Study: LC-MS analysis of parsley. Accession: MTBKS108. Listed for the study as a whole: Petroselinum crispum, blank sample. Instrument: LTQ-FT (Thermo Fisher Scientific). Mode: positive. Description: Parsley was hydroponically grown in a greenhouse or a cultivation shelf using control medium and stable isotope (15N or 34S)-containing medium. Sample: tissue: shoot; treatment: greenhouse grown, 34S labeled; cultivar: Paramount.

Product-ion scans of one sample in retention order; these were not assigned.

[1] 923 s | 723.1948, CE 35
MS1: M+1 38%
TOP: [381.097, 625.064, 589.075]
HIGH: [311.272, 289.337, 409.709, 321.267, 561.362]

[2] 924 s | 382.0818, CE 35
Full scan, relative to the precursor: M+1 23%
TOP: [364.024]
HIGH: [253.093]
MID: [307.101, 180.985, 320.046, 346.136, 201.958, 164.004, 235.089, 236.104]

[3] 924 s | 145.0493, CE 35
TOP: [126.911]
MID: [98.971]
LOW: [84.919]

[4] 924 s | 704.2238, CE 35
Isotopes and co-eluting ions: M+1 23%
TOP: [364.783]
HIGH: [521.037, 219.047]
MID: [347.169, 287.080, 329.065]
LOW: [457.164, 414.819, 650.945, 524.270]

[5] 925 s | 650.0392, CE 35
TOP: [545.748]
HIGH: [440.965, 457.308]
MID: [559.907, 458.133, 523.085]

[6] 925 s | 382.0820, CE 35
TOP: [363.940, 253.101]
HIGH: [181.010]
MID: [220.121, 219.072, 307.078, 336.087, 163.990, 320.082, 236.044]

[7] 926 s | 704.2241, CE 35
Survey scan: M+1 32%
TOP: [364.954]
HIGH: [347.078]
MID: [218.998, 521.049, 450.726, 329.102, 287.279, 520.448]
LOW: [668.582, 414.772]

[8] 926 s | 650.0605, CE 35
TOP: [631.488, 605.757]
HIGH: [484.175, 437.737, 579.347, 632.290, 487.115, 397.672]
MID: [459.770, 452.071]

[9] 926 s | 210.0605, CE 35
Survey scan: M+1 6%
TOP: [193.023]
MID: [194.006, 104.945]
LOW: [138.967, 122.999, 86.894, 146.902, 165.092, 175.841]

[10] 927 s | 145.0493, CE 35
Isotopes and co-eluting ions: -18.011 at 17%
TOP: [126.925]
MID: [98.904]
LOW: [84.905]

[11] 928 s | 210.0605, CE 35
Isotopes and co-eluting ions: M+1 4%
TOP: [192.836]
LOW: [174.954]

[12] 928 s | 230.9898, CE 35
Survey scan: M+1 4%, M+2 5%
TOP: [213.058, 143.013, 183.838]
HIGH: [211.920, 214.174, 141.925, 203.039]
MID: [185.023, 186.156, 146.953]

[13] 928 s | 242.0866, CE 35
TOP: [196.031]
HIGH: [223.950]
MID: [83.986, 128.108, 197.095, 144.074, 224.965]
LOW: [213.147, 189.023, 85.057]

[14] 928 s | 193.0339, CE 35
TOP: [146.950, 174.925]
HIGH: [157.022]
MID: [164.910]
LOW: [128.945, 176.097, 121.007, 139.034, 164.103, 148.103]

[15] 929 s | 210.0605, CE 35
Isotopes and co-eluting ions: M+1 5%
TOP: [192.893]
LOW: [174.982]

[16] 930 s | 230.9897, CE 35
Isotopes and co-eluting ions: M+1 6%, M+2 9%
TOP: [213.252]
HIGH: [185.107, 142.914, 142.066, 184.046, 214.071]
MID: [114.005, 159.003, 196.140, 189.127]

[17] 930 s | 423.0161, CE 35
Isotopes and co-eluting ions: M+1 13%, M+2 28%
TOP: [405.015]
MID: [379.102, 317.019, 362.990, 361.072, 387.000]
LOW: [231.020, 331.082, 332.834, 350.786]

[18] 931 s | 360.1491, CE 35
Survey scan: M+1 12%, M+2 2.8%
TOP: [324.850, 342.833]
MID: [288.954, 341.397]
LOW: [324.029, 198.051, 307.029, 179.987, 306.332, 163.012]

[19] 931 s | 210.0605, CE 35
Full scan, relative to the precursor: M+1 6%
TOP: [192.853]
LOW: [175.021]

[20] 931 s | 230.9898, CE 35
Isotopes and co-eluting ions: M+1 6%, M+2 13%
TOP: [213.122]
HIGH: [184.956, 142.951, 184.078, 214.057]
MID: [141.914, 167.914, 203.129, 158.987, 113.991]

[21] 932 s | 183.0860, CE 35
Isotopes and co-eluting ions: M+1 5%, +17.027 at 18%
TOP: [164.944]
HIGH: [146.976]
MID: [129.009]
LOW: [141.923, 98.920, 110.982, 86.975, 159.988]

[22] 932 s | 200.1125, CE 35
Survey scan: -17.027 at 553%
TOP: [181.923]
HIGH: [183.121]
MID: [172.126, 154.138]
LOW: [128.133, 108.144, 87.871, 155.911, 152.017, 164.138]

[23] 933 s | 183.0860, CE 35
TOP: [164.950]
HIGH: [146.974]
MID: [128.983]
LOW: [141.974, 68.948, 111.020, 99.018, 160.122]

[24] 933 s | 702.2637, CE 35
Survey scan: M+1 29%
TOP: [536.106, 511.970]
HIGH: [345.802, 537.055, 651.649, 684.398]

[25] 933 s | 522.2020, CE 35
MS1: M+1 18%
TOP: [324.912]
HIGH: [342.709, 504.411, 486.690]
MID: [283.328, 162.964, 424.171, 438.957, 209.168]
LOW: [380.665]

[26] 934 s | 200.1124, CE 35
TOP: [181.973]
MID: [171.996, 182.889, 164.055, 152.097, 112.094]
LOW: [154.047, 190.891, 121.968, 136.984]

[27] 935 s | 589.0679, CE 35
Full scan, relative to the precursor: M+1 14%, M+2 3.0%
TOP: [427.079]
HIGH: [408.982]
MID: [397.023, 366.985, 306.999, 277.013, 391.004]
LOW: [336.795, 570.833, 319.013]

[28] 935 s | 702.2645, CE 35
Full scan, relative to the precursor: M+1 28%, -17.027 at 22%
TOP: [683.729, 684.335]
HIGH: [509.867, 535.988]
MID: [626.395, 512.005]

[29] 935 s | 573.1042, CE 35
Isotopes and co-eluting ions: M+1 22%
TOP: [555.129, 381.062]
HIGH: [439.006]
MID: [537.026, 411.074, 397.072, 469.036, 291.090]
LOW: [375.002, 321.089]

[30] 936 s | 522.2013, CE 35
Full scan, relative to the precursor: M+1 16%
TOP: [324.900]
HIGH: [504.193, 342.897]
MID: [505.275, 478.345, 486.681, 475.972, 313.333, 314.363, 423.991]

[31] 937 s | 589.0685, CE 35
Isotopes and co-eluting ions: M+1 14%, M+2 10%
TOP: [427.126]
HIGH: [408.970]
MID: [366.969, 396.864, 307.022, 391.011, 277.027]
LOW: [336.862, 426.524, 571.071]

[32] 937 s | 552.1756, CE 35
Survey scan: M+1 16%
TOP: [533.544, 535.048]
HIGH: [285.068, 283.127, 454.223, 297.203, 340.944, 278.329]
MID: [390.310, 361.053]

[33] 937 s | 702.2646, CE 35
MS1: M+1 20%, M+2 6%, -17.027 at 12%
TOP: [582.727]
HIGH: [657.164, 684.280, 509.920, 360.218]
MID: [512.305, 549.505, 550.226, 536.024, 685.218]

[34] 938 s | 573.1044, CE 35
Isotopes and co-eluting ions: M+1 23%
TOP: [555.165]
HIGH: [381.113, 439.085, 537.025]
MID: [411.232, 453.051, 393.116, 277.031]
LOW: [321.007, 360.135]

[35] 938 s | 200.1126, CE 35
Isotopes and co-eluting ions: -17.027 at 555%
TOP: [182.015]
MID: [183.069, 156.043, 171.954, 135.990]
LOW: [122.091, 97.878, 164.025, 112.011, 140.102]

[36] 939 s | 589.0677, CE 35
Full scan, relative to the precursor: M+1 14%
TOP: [427.027]
HIGH: [409.035]
MID: [396.943, 306.965, 366.864, 277.065, 391.119]
LOW: [571.018, 336.994, 319.058]

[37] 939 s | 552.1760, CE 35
TOP: [534.096]
HIGH: [314.331, 507.572, 460.859, 226.089, 418.069]
MID: [401.462, 360.066, 405.066, 445.447]

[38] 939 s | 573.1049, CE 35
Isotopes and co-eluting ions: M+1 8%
TOP: [555.095]
HIGH: [381.125, 439.093, 411.064]
MID: [492.979, 537.115, 469.312, 393.267, 453.246]
LOW: [396.934]

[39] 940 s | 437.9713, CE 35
TOP: [394.016]
LOW: [419.987, 418.952]

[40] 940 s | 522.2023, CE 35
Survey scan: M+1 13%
TOP: [324.945]
HIGH: [504.697]
MID: [503.874, 486.421, 254.922, 505.456, 323.971, 398.391, 330.258]
LOW: [478.001]

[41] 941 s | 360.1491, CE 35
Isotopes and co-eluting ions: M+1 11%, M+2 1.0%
TOP: [325.821]
HIGH: [315.026]
MID: [241.231, 325.065, 254.823, 344.364, 180.982, 265.305]
LOW: [271.163, 147.020]

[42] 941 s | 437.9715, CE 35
TOP: [393.924]
LOW: [419.972, 419.015, 347.887]

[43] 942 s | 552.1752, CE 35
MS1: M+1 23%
TOP: [533.435, 535.311, 332.020]
HIGH: [360.069, 534.320, 355.207, 454.070, 421.823, 453.219, 212.942]

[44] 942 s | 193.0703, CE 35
TOP: [146.951, 174.920]
HIGH: [157.013]
LOW: [129.055, 164.938, 164.191, 176.024, 139.007, 120.917, 86.909]

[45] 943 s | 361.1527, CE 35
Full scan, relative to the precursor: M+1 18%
TOP: [342.892]
HIGH: [343.881, 326.133]
MID: [325.403, 270.844, 317.095]
LOW: [210.952, 340.823, 299.122, 345.088]

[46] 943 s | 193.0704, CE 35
TOP: [146.856]
HIGH: [174.895, 156.956]
MID: [165.039]
LOW: [129.000, 164.201, 175.956, 86.999, 163.033, 151.116]

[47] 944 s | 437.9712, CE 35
TOP: [394.028]
MID: [419.944]
LOW: [392.088, 418.947]

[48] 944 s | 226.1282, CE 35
TOP: [208.829]
HIGH: [207.984]
MID: [190.993]
LOW: [163.071, 180.097, 190.187, 120.097, 198.016, 166.093, 192.907]

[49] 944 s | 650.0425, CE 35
TOP: [631.416, 632.987]
HIGH: [407.151, 308.314]

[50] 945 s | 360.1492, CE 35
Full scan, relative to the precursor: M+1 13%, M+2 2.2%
TOP: [343.004, 325.886]
HIGH: [343.902]
MID: [270.962, 317.122, 214.064]
LOW: [325.000, 332.780, 130.109, 192.043]

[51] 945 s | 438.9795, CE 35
TOP: [420.939]
LOW: [403.018, 333.027, 376.960, 395.093, 304.994, 314.999, 334.887]

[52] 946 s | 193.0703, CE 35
TOP: [146.895]
HIGH: [174.934, 156.854]
LOW: [164.975, 128.920, 175.956, 86.935, 163.083, 139.019, 149.119]

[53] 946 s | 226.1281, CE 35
TOP: [208.896, 208.172]
MID: [190.772]
LOW: [180.078, 198.072, 119.933, 210.058, 184.981, 196.114]

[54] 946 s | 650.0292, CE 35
TOP: [620.603, 521.372, 340.751]
HIGH: [470.381, 438.123, 440.982]
MID: [442.052]

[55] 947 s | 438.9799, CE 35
TOP: [420.947]
MID: [402.968]
LOW: [333.041, 376.988, 395.027, 305.053, 315.098, 335.068]

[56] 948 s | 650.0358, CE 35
TOP: [281.226, 633.739]
HIGH: [500.151, 458.168, 445.190, 415.233, 442.027, 632.461, 378.971, 604.375]

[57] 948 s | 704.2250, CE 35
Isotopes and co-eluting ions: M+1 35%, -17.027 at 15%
TOP: [364.999]
HIGH: [219.017, 520.984]
MID: [347.202, 450.822, 287.078]
LOW: [269.092, 614.720, 397.204, 374.908]

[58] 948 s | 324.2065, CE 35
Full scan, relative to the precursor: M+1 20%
TOP: [268.156]
LOW: [212.089]

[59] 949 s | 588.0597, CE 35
TOP: [544.104]
HIGH: [382.024, 426.092]
MID: [408.016, 425.300]
LOW: [396.104, 570.001, 406.915, 365.188, 364.163]

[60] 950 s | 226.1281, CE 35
TOP: [208.935]
HIGH: [208.044]
MID: [190.977]
LOW: [163.084, 198.195, 180.041, 120.064, 192.900, 107.065, 148.136]

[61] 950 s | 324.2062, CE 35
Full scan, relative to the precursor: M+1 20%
TOP: [268.107]
LOW: [212.158]

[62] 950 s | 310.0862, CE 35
TOP: [180.953]
MID: [163.997, 234.974]
LOW: [292.111, 117.998, 145.950, 293.031, 274.200, 179.039]

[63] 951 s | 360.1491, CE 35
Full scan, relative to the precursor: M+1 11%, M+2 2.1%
TOP: [324.887, 342.752]
MID: [288.801, 323.945]
LOW: [198.088, 276.875, 180.050, 163.009, 127.020, 258.871]

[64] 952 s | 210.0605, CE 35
TOP: [192.883]
LOW: [175.010]

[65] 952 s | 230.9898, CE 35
TOP: [213.152]
HIGH: [212.132, 185.038, 143.099, 214.131]
MID: [203.141, 152.033, 142.060, 158.887, 170.999]

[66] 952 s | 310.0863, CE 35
TOP: [181.069]
MID: [163.972, 234.968]
LOW: [292.059, 117.866, 145.894, 292.991, 291.267, 217.174]

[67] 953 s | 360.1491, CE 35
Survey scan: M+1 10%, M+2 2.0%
TOP: [324.883, 342.903]
MID: [341.390, 288.885]
LOW: [306.947, 323.841, 198.074, 179.989, 342.024, 126.975]

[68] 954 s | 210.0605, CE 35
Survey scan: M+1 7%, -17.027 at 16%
TOP: [192.868]
LOW: [174.993]

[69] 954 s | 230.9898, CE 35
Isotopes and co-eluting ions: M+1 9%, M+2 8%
TOP: [213.139, 184.034]
HIGH: [185.010, 143.055, 142.112, 167.961, 211.949]
MID: [168.961, 214.239, 203.161]

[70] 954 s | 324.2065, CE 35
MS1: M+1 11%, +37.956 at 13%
TOP: [268.110]
LOW: [212.082]

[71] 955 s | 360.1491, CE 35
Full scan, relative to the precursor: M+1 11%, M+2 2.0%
TOP: [324.748]
HIGH: [342.863]
MID: [341.402, 288.865]
LOW: [323.943, 342.111, 306.741, 198.088, 162.805, 179.994]

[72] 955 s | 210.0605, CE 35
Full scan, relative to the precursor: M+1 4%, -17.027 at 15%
TOP: [192.896]
LOW: [174.923]

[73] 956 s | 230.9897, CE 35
TOP: [213.087, 212.050]
HIGH: [183.890, 168.121, 143.018]
MID: [214.072, 142.051, 187.101, 170.990, 184.912]

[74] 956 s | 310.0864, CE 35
TOP: [180.981]
MID: [163.932, 235.010]
LOW: [292.120, 117.992, 146.020, 291.273, 293.184]

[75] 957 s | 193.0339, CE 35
TOP: [146.998]
HIGH: [174.997, 156.943]
LOW: [128.986, 176.081, 163.116, 138.978, 137.056, 120.943, 118.940]

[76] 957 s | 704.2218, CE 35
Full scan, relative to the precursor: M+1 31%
TOP: [364.865]
HIGH: [219.055, 346.983, 520.908]
MID: [287.235, 450.981, 328.854, 650.835, 665.257, 396.860]

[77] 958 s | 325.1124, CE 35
TOP: [268.141]
MID: [269.144]
LOW: [212.002, 307.164]

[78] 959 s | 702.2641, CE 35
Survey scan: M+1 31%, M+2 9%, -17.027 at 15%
TOP: [536.240]
HIGH: [580.259, 685.280, 411.165, 511.268, 603.981]
MID: [569.658, 338.295, 248.072, 656.198]

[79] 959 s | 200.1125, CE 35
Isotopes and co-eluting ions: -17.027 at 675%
TOP: [182.004]
HIGH: [183.058]
MID: [191.016, 172.145, 121.979]
LOW: [154.947, 169.915, 140.002, 107.989, 112.068]

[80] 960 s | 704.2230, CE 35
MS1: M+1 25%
TOP: [364.904]
HIGH: [520.949, 219.113, 346.905, 328.882, 287.031, 375.014]
MID: [450.882, 362.056, 539.294]

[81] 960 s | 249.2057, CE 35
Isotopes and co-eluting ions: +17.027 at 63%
TOP: [172.959]
HIGH: [231.040]
MID: [114.951, 117.003, 232.059, 174.983, 203.050]
LOW: [193.010, 100.884, 221.224]

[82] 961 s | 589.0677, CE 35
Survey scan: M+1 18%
TOP: [426.960]
HIGH: [409.076]
MID: [397.036, 306.903, 366.881, 391.017, 276.854]
LOW: [336.925, 570.952, 373.091]

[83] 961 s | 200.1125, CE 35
TOP: [181.967, 182.982]
MID: [172.120, 154.016, 164.129]
LOW: [126.152, 121.952, 121.007, 111.041, 96.925]

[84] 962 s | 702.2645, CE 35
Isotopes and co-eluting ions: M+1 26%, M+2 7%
TOP: [536.059]
HIGH: [330.643, 648.271]
MID: [534.899]

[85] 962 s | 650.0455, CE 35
TOP: [250.533, 467.820, 478.555]
HIGH: [548.117, 514.650, 475.602]

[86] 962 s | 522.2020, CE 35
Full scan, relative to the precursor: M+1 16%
TOP: [504.098, 324.952]
HIGH: [477.162, 504.898]
MID: [503.276, 342.939, 418.124, 299.353, 376.072, 342.013]

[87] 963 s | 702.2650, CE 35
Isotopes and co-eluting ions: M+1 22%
TOP: [408.316, 657.563, 308.147]
HIGH: [685.504, 642.135]

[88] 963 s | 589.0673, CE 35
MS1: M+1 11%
TOP: [427.017]
HIGH: [409.004]
MID: [397.054, 367.037, 306.904, 390.902, 571.013, 277.016]
LOW: [336.851, 318.977]

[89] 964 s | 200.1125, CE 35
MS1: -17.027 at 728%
TOP: [182.033]
HIGH: [183.023]
MID: [152.062, 154.031, 163.986]
LOW: [172.213, 96.002, 139.846, 168.074, 97.033]

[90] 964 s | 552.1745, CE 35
TOP: [314.304, 283.198, 269.310]
HIGH: [349.306, 204.769, 507.853, 531.259, 203.795, 390.336, 461.395]

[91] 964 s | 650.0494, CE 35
TOP: [631.212]
HIGH: [341.423, 458.537]
MID: [416.288]

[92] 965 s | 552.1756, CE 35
TOP: [371.277, 269.330]
HIGH: [533.526, 397.288, 506.551, 429.088, 356.309, 297.365, 534.557, 423.493]

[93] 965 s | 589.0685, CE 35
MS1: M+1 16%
TOP: [427.059]
HIGH: [408.969]
MID: [396.970, 306.943, 366.993, 276.926, 391.014]
LOW: [336.791, 570.910, 426.422]

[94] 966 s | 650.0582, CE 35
TOP: [383.417, 631.354, 347.185, 341.189]

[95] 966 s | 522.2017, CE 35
TOP: [504.416]
HIGH: [324.965, 505.228, 418.133]
MID: [486.213, 423.927, 307.038, 401.114, 342.887, 284.747]

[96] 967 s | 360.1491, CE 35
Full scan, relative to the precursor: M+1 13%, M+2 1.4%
TOP: [325.980, 343.929, 343.175]
HIGH: [325.141]
MID: [289.983, 329.104, 289.077, 199.183]
LOW: [317.191, 271.105]

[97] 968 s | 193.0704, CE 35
TOP: [146.919]
HIGH: [156.967, 174.944]
LOW: [164.981, 128.995, 164.124, 175.989, 163.063, 86.903, 151.143]

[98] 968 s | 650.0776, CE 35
TOP: [632.077]
HIGH: [591.041, 439.288, 457.364]
MID: [341.007]

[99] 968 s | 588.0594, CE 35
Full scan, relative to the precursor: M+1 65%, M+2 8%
TOP: [544.013]
HIGH: [426.032]
MID: [382.066, 424.976, 407.872, 372.078]
LOW: [411.816, 512.354, 349.336, 346.243]

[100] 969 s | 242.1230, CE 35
TOP: [224.000, 196.012]
HIGH: [224.945, 197.164]
MID: [128.009, 143.988, 183.118]
LOW: [189.089, 207.072, 129.126]
